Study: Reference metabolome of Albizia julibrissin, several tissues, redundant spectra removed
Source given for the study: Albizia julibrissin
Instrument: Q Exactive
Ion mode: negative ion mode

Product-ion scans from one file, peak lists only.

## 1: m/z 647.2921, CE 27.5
59.013 999
201.113 818
209.118 746
71.013 616
113.023 434
101.023 399
89.023 377
543.282 260
561.293 228
85.028 218
73.028 200
119.034 156
253.093 132
161.044 120
165.019 115
179.055 88
83.013 84
227.129 84
137.024 70
195.066 67
96.959 63
647.283 61
119.049 57
143.034 57
83.049 55
72.992 54
180.042 52
87.008 50

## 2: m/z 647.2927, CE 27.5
59.013 999
543.282 676
71.013 657
561.292 574
113.023 369
101.023 315
85.028 310
89.023 265
119.034 151
302.122 142
73.028 120
161.045 118
544.281 114
301.119 107
99.008 102
303.129 97
399.238 86
258.133 85
125.024 81
83.024 75
562.293 74
57.033 73
257.130 68
285.125 65
87.008 63
201.113 59
178.998 53
95.013 52

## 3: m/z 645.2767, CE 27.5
601.287 999
85.028 392
113.023 385
75.008 352
59.013 351
71.013 283
602.290 156
99.008 132
87.008 92
101.023 61
72.992 60
57.033 57
175.024 53
209.118 51
377.073 43
73.028 38
95.013 38
89.023 35
83.013 29
115.003 27
117.018 26
199.133 26
211.133 25
161.045 22
157.013 21
55.018 20
129.018 20

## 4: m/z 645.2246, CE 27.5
249.061 999
267.072 865
87.007 410
337.077 372
71.013 337
113.023 337
645.224 277
59.013 240
85.028 216
75.007 171
89.023 114
99.008 94
96.959 90
57.033 59
101.023 54
95.013 53
197.081 53
72.992 49
73.028 45
129.018 41
250.064 40
268.075 36
111.008 35
338.081 35
68.997 29
103.002 29
69.033 28
115.003 28

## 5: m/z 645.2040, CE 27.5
645.203 999
168.006 770
125.023 767
149.995 441
124.016 318
123.008 138
497.167 100
169.013 90
96.959 59
137.024 56
97.028 51
59.013 44
151.003 42
69.033 40
71.013 40
313.057 39
95.013 38
85.028 27
83.013 26
89.023 21
107.013 21
126.026 19
167.034 18
81.033 17
136.016 17

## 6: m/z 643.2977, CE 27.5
313.129 999
59.013 905
71.013 732
89.023 468
329.161 448
119.086 315
599.252 310
85.028 304
163.076 225
101.023 216
253.134 195
257.130 194
73.028 186
331.140 167
113.023 151
121.101 121
238.111 117
315.144 112
436.189 107
119.034 104
581.241 90
72.992 86
151.003 84
327.145 78
136.076 74
99.007 73
165.019 73
209.118 71

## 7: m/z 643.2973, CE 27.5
599.251 999
59.013 910
327.145 874
71.013 765
257.129 715
253.134 683
313.129 456
315.145 437
89.023 429
436.187 413
119.086 391
136.076 337
238.111 332
163.076 300
85.028 298
329.160 246
581.243 208
600.255 185
101.023 182
73.028 150
137.023 148
108.044 134
537.250 134
121.101 120
165.018 113
345.155 105
113.023 98
106.065 93

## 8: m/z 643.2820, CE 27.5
209.118 999
201.113 955
397.135 430
415.146 418
59.013 259
71.013 209
89.023 203
227.129 197
101.023 177
113.023 106
191.054 93
87.007 81
202.115 66
83.049 62
85.028 61
125.023 55
210.121 52
235.082 52
163.111 50
241.087 49
599.259 49
119.034 47
75.008 46
97.029 44
305.089 44
72.992 41
95.013 41
233.067 41

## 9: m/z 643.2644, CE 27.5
471.154 999
80.964 835
79.956 397
643.265 351
225.007 336
211.134 224
94.980 208
527.180 177
164.986 144
212.137 110
71.013 104
152.985 92
148.991 91
472.158 89
122.975 77
78.985 74
299.046 62
134.975 57
171.102 57
106.980 50
101.023 46
206.996 42
87.008 39
125.024 38
85.028 34
243.018 33
97.029 32
59.012 30

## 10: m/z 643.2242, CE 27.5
643.219 999
125.023 626
168.006 594
149.995 350
124.016 229
169.013 152
481.174 95
123.008 91
78.958 70
327.217 70
69.033 53
71.012 40
97.028 39
59.012 38
152.994 38
171.101 37
85.028 36
151.002 35
211.132 33
167.033 32
95.012 26
108.020 26
241.010 23
80.964 22
83.013 22
137.023 21
152.009 20
463.160 17

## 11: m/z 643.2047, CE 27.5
643.205 999
211.133 240
213.149 171
511.160 125
510.154 87
538.153 58
583.182 49
496.142 47
452.113 36
512.164 34
508.177 33
70.931 29
152.995 28
567.191 28
78.958 27
523.199 26
544.188 24
71.012 21
73.028 21
571.183 20
212.137 19
453.117 19
570.178 18
539.150 17
334.075 16
481.111 16
495.132 15
59.013 14

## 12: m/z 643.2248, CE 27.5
643.225 999
108.021 716
152.011 692
109.029 560
153.019 431
71.013 116
59.013 96
465.176 81
85.028 79
101.023 51
113.023 47
89.023 41
95.013 34
139.039 32
315.072 27
119.049 26
70.019 24
73.028 24
123.008 22
81.033 20
96.959 20
110.032 18
163.039 18
99.008 15

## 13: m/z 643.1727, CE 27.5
87.008 999
175.024 626
85.028 619
113.023 449
97.028 313
71.013 218
217.035 205
643.173 193
303.072 190
539.125 148
73.028 133
115.003 131
157.013 109
103.039 107
59.012 88
57.033 82
95.013 82
479.104 82
321.083 77
625.161 72
69.033 66
83.013 49
173.044 34
109.028 29
111.007 29
139.003 29
129.018 27
99.007 22

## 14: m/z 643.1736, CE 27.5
87.008 999
175.024 747
85.028 582
113.023 466
97.028 295
217.035 259
303.073 249
643.174 242
71.013 182
539.126 175
73.028 125
115.003 123
103.039 107
157.014 102
95.013 98
57.033 93
479.104 90
625.163 86
59.013 81
69.878 79
321.082 74
69.033 70
69.882 54
83.012 39
108.021 37
315.074 37
55.018 32
173.045 28

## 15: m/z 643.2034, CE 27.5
301.035 999
300.027 694
271.025 540
643.203 278
255.030 276
151.003 177
59.013 114
197.118 109
178.998 106
243.030 103
71.013 98
211.134 98
209.118 94
302.039 83
611.252 77
85.028 58
299.020 55
295.109 53
107.013 50
272.029 50
625.193 44
253.096 42
201.112 39
163.003 38
281.093 38
73.028 37
80.964 34
213.151 34

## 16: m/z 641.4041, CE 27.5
331.189 999
211.133 892
262.118 844
261.111 312
97.028 309
309.207 134
332.193 88
294.109 70
69.033 68
263.122 67
212.137 65
183.139 63
291.197 59
572.324 56
219.063 46
210.014 43
178.025 40
191.032 36
253.094 36
71.013 30
59.012 26
101.024 25
193.122 23
125.060 21

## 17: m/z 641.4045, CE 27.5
309.207 999
211.133 858
291.197 670
97.028 294
193.084 140
405.264 112
165.128 108
136.052 102
137.096 101
310.211 92
171.102 91
183.138 75
69.033 72
331.190 72
313.179 68
59.013 66
292.200 65
247.206 58
227.129 57
209.118 55
253.093 54
163.112 53
212.137 50
71.013 48
193.123 48
387.253 48
207.101 43
125.096 35

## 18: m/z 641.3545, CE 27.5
211.133 999
183.138 70
212.137 49
641.355 46
253.092 44
447.223 36
71.013 29
59.013 21
405.264 20

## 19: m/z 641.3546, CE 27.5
211.134 999
331.188 140
309.208 81
183.139 72
212.137 58
253.092 42
291.197 40
641.354 40
447.224 38
313.180 33
71.013 32
405.267 27
59.013 26
101.023 25
193.123 21

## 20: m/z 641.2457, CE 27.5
181.086 999
111.044 54
67.054 48
153.019 46
182.090 45
168.042 43
183.065 40
113.023 35
299.019 31
71.013 24
461.073 24

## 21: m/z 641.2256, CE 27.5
80.964 999
597.236 878
257.130 457
436.188 368
225.007 291
79.956 258
94.980 248
71.013 221
211.134 202
164.986 162
59.013 151
136.076 151
598.238 139
106.065 130
313.119 114
160.040 110
101.023 109
148.991 109
152.985 102
174.016 95
85.028 89
134.975 84
122.975 80
108.045 79
78.985 77
125.023 72
206.997 60
89.023 57

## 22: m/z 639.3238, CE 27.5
639.324 999
389.254 307
85.028 133
75.008 131
113.023 113
71.013 108
59.013 104
249.061 73
99.008 69
185.118 54
371.244 51
72.992 46
417.156 44
87.008 43
243.159 40
89.023 38
57.033 33
87.044 33
283.109 33
95.013 32
390.259 32
131.045 30
171.102 30
175.024 29
201.113 29
621.316 26
73.028 25
359.245 24

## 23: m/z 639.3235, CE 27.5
639.324 999
389.255 270
75.007 117
113.023 110
71.013 109
85.028 106
59.013 95
249.061 69
417.156 57
99.008 55
185.117 53
371.244 49
87.007 47
72.992 39
243.160 38
283.108 33
171.102 30
201.113 30
95.013 29
390.256 29
621.313 27
87.044 26
57.033 25
175.024 25
359.244 22
73.028 20
181.050 20
89.023 19

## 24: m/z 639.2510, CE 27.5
341.109 999
71.013 971
315.145 936
59.013 869
89.023 842
477.104 816
299.020 782
315.051 513
271.025 430
113.023 295
85.028 292
101.023 289
300.027 279
179.056 211
119.034 199
478.104 132
462.080 122
73.028 116
121.101 115
131.034 110
639.260 101
87.008 97
165.091 95
357.155 70
99.008 63
316.052 62
83.012 61
72.992 59

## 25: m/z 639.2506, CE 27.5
477.104 999
299.020 592
315.051 504
271.025 393
315.145 357
341.109 329
71.013 318
59.013 266
89.023 258
300.027 253
462.080 123
478.107 120
85.028 99
113.023 85
101.023 79
179.056 67
119.034 64
211.134 49
87.008 44
121.101 43
243.030 39
165.091 38
316.055 38
639.250 37
73.028 36
241.145 36
131.034 35
272.030 35

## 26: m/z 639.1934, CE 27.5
639.190 999
249.061 723
134.036 548
150.031 419
71.013 343
193.050 323
113.023 290
165.055 290
75.007 282
59.013 258
85.028 257
442.111 186
443.118 162
99.007 151
621.185 144
168.006 137
149.023 126
87.008 120
211.133 120
175.039 118
151.040 112
72.992 103
95.013 97
160.016 97
89.023 96
149.060 91
125.023 90
267.072 84

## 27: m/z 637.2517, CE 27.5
329.139 999
637.247 427
160.052 300
175.076 241
359.151 147
59.013 112
71.013 109
330.143 102
161.060 94
159.044 85
178.063 82
150.031 73
175.024 70
163.039 68
99.008 61
177.055 60
73.028 56
164.047 54
85.028 49
519.208 47
121.029 45
173.060 42
115.003 41
113.024 39
315.123 37
300.027 35
175.040 33
193.087 33

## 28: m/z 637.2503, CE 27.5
119.049 999
163.039 664
637.247 87
120.053 39
164.043 33
329.161 28
59.012 25

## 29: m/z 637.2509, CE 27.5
119.049 999
163.039 991
164.043 43
120.052 34
59.012 27
329.161 22
177.018 21

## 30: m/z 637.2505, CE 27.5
119.049 999
163.039 998
164.043 41
120.053 39
177.019 25
329.161 22

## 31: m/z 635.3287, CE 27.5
635.328 999
385.260 350
85.028 140
113.023 130
75.007 129
71.013 123
59.013 103
341.270 101
249.062 84
367.249 83
99.008 74
72.992 50
87.007 42
323.260 40
95.013 39
386.264 38
89.023 32
349.239 32
305.249 29
171.102 22
57.033 21
617.321 20
73.028 19
129.018 16
169.122 16
185.118 16
175.024 15
339.254 15

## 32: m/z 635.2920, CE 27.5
635.292 999
59.013 291
113.023 265
85.028 248
75.007 213
71.013 198
99.008 89
87.008 63
377.073 48
57.033 39
175.024 39
95.013 38
101.023 38
72.992 35
284.032 34
73.028 29
115.003 27
83.012 25
96.959 23
255.030 23
89.023 22
157.014 20
129.018 19
55.018 15
117.018 15
97.028 13
103.003 13
111.008 13

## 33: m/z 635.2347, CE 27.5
151.039 999
136.016 802
357.134 669
635.233 339
71.013 119
339.124 101
59.013 87
591.264 84
327.123 74
73.028 72
99.008 70
617.223 68
358.138 63
85.028 60
342.110 46
121.028 40
75.007 38
176.047 38
519.113 38
101.023 37
137.022 37
152.043 36
113.023 33
191.071 32
109.028 30
605.225 30
89.023 28
175.039 27

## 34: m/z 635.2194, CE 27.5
635.219 999
71.013 266
59.013 175
89.023 143
315.145 143
85.028 142
277.057 99
113.995 77
99.008 67
113.023 66
73.028 55
121.101 53
101.023 44
115.003 40
167.107 38
83.013 33
157.013 33
165.091 27
131.034 24
487.181 24
111.008 21
68.997 20
473.169 20
57.033 18
139.002 18
72.992 17
75.007 17
129.018 17

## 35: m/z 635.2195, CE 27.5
635.220 999
71.013 255
59.013 191
315.145 135
85.028 133
89.023 129
277.056 116
113.995 91
113.023 87
99.008 61
73.028 44
83.013 42
115.003 40
167.107 40
157.013 36
121.101 33
101.023 30
68.997 29
487.182 28
87.008 26
57.033 25
95.013 23
55.018 22
111.008 22
165.091 22
69.033 21
131.034 20
72.992 19

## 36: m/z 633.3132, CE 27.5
633.314 999
383.244 292
59.013 137
113.023 134
71.013 126
171.102 126
85.028 125
75.008 104
249.061 91
99.008 69
72.992 53
87.008 47
125.096 47
89.023 44
225.113 41
209.118 38
339.254 38
384.246 32
57.033 30
207.102 30
253.135 28
121.028 27
95.013 26
148.040 26
73.028 25
175.024 25
321.244 22
181.123 21

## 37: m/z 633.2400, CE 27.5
589.250 999
113.023 259
59.013 236
85.028 234
75.008 232
71.013 196
590.254 152
99.008 76
87.008 63
57.033 48
101.023 47
72.992 39
175.024 35
73.028 34
169.013 33
95.013 26
83.013 22
89.023 22
115.003 22
209.155 20

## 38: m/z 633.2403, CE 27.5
589.250 999
85.028 414
113.023 361
75.007 325
59.013 320
71.013 293
590.252 147
99.008 137
73.028 112
87.007 103
101.023 86
72.992 67
89.023 64
115.003 59
83.012 57
173.045 55
57.033 44
95.013 42
97.028 32
131.034 28
175.024 22
423.930 22
111.007 21
434.115 21

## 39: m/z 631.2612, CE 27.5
431.156 999
181.086 317
249.061 312
113.023 174
71.013 138
85.028 136
75.007 132
111.044 130
59.013 123
432.159 116
199.097 72
587.236 71
99.008 70
69.033 63
87.008 52
72.992 49
57.033 40
67.054 38
89.023 37
73.028 30
95.013 29
125.096 25
231.050 23
101.023 21
175.024 21
211.133 21
631.265 21

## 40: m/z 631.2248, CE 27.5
587.235 999
431.156 554
113.023 468
71.013 451
85.028 440
59.013 379
75.008 365
193.035 261
235.045 176
249.061 171
588.236 167
181.086 146
72.992 128
73.028 116
87.008 114
99.008 112
101.023 112
89.023 108
173.045 102
201.112 98
379.090 95
211.133 86
83.012 85
175.024 75
97.028 72
57.033 71
199.097 70
631.232 69

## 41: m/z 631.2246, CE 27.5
587.235 999
193.035 996
113.023 657
71.013 613
85.028 519
75.008 485
59.013 481
235.046 429
379.089 293
72.992 259
87.008 207
397.098 176
99.008 157
588.239 155
101.023 151
89.023 141
73.028 126
175.024 119
131.034 116
103.003 103
97.028 90
95.013 86
83.012 85
57.033 70
195.066 66
165.019 64
631.221 55
115.003 54

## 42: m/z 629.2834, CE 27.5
629.281 999
85.028 346
71.013 328
75.008 296
113.023 289
59.013 217
87.007 102
99.008 93
89.023 89
72.992 73
101.023 65
80.964 60
57.033 56
175.025 45
95.013 43
83.013 40
119.034 39
82.960 35
73.028 30
97.028 27
115.003 27
173.045 27
55.018 23
69.033 19
131.034 19
211.133 18
79.956 17
58.005 16

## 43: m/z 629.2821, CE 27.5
313.129 999
71.013 603
59.013 482
315.145 398
629.283 337
89.023 335
181.086 266
119.086 234
85.028 227
163.075 212
169.086 208
199.097 194
331.140 114
69.033 106
113.023 98
73.028 94
101.023 84
125.096 84
225.149 82
121.102 75
131.034 73
57.033 72
314.134 66
316.150 57
99.007 56
83.013 49
599.270 48
447.150 46

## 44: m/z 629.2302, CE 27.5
249.062 999
267.072 773
87.008 382
337.078 352
113.023 312
71.013 281
85.028 273
59.013 241
629.227 191
75.008 141
89.023 97
99.008 87
95.013 56
73.028 48
72.992 40
197.081 37
175.024 36
268.076 36
250.066 35
101.023 34
57.033 33
123.044 33
68.997 28
284.032 27
129.018 26
231.051 25
117.018 24
153.055 23

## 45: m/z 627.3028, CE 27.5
80.964 999
71.013 879
59.013 648
89.023 421
329.161 416
85.028 377
225.007 294
78.958 281
79.956 276
211.134 247
315.144 247
94.980 211
73.028 187
164.986 169
121.101 167
152.996 167
101.023 164
113.024 120
209.118 109
165.091 99
125.023 96
152.984 94
241.144 94
78.985 91
148.990 91
197.117 91
61.987 88
122.974 88

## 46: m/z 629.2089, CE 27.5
629.208 999
125.023 783
168.006 754
149.995 406
124.016 246
169.014 213
481.172 111
123.008 99
151.003 63
97.028 47
167.034 45
69.033 40
95.013 31
126.027 30
463.162 23
71.013 19
107.013 19
482.174 19
137.023 17

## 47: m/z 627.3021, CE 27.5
627.299 999
59.013 446
71.013 443
329.161 224
89.023 215
85.028 185
315.145 135
152.995 128
78.958 118
121.101 117
73.028 94
165.091 78
101.023 76
311.224 62
80.964 55
83.013 51
241.013 47
167.106 43
211.133 37
131.034 34
293.213 34
57.033 31
99.007 30
103.039 30
209.118 30
297.135 28
311.151 28
72.992 26

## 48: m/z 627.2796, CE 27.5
627.278 999
152.995 529
78.958 487
311.223 344
241.012 222
293.212 172
96.968 100
315.048 89
80.964 76
211.134 73
71.013 60
171.102 51
59.013 50
197.117 50
223.001 50
306.077 38
143.045 37
209.118 35
128.034 34
80.916 31
85.028 27
199.133 27
79.956 26
139.112 25
329.161 25
307.080 23
312.226 23
225.007 22

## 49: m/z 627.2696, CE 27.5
627.269 999
80.964 667
225.007 205
94.980 154
79.956 146
164.986 109
181.086 93
169.086 82
71.012 79
152.985 66
148.991 62
78.985 58
59.013 55
122.975 50
134.975 44
85.028 42
125.023 34
299.044 32
206.997 29
106.980 27
101.023 26
182.996 25
73.028 24
87.007 23
125.096 22
96.959 18
97.028 18
113.024 17

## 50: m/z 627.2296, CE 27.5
627.229 999
109.028 883
108.021 664
152.011 650
153.019 589
71.013 87
59.013 78
465.176 60
85.028 59
110.032 32
123.008 30
81.033 27
73.028 26
95.012 25
101.023 25
113.023 19

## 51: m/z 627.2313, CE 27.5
195.066 999
165.055 707
59.012 553
150.031 503
209.081 464
194.058 136
317.027 114
149.023 105
179.034 100
318.030 96
225.076 83
180.042 75
299.020 72
316.023 69
271.025 68
300.025 68
161.023 58
301.027 58
122.037 55
272.029 51
165.019 44
273.032 44
319.036 39
166.058 37
176.047 37
405.154 36
196.069 35
121.028 33
